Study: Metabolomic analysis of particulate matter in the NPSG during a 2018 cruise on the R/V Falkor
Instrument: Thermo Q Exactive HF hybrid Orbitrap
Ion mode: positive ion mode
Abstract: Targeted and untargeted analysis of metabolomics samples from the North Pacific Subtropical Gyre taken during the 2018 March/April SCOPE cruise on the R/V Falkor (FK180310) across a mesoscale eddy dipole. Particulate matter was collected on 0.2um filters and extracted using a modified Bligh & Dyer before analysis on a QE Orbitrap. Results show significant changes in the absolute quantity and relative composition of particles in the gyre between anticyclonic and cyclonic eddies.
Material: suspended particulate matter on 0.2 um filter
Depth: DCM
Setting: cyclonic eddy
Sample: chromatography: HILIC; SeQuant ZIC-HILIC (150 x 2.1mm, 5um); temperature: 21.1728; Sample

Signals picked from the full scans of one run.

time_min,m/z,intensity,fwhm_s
5.22,157.097,9.9e5,22
5.22,401.125,7.9e5,15
5.22,151.144,7.6e5,14
5.23,130.159,8.4e5,23
5.31,162.113,6.8e5,24
5.34,278.160,3.8e5,446
5.38,112.051,2.0e6,16
5.40,117.049,1.0e7,15
5.40,90.092,1.2e6,14
5.40,139.030,4.5e5,16
5.49,182.067,5.0e5,22
5.50,211.133,4.5e5,474
5.52,265.004,8.7e5,393
5.52,320.207,3.9e5,382
5.56,181.011,5.2e7,20
5.56,179.005,2.0e6,20
5.56,180.008,9.8e5,20
5.56,362.217,4.0e5,402
5.58,204.123,5.7e5,32
5.61,334.186,5.8e5,407
5.62,312.041,1.1e6,328
5.62,123.100,5.8e5,236
5.62,318.191,4.6e5,431
5.62,262.165,3.8e5,426
5.70,336.202,6.5e5,389
5.70,133.099,4.0e5,24
5.71,92.037,7.6e5,514
5.74,118.086,3.2e8,20
5.74,124.100,3.2e7,20
5.74,123.097,8.8e5,19
5.74,141.066,8.5e5,17
5.74,290.160,4.0e5,459
5.74,380.228,3.9e5,327
5.76,119.084,1.2e6,19
5.76,176.139,4.4e5,18
5.76,140.068,4.2e5,18
5.92,87.092,3.8e5,4
6.06,153.077,8.2e5,25
6.20,160.097,1.1e6,21
6.30,138.055,9.0e6,19
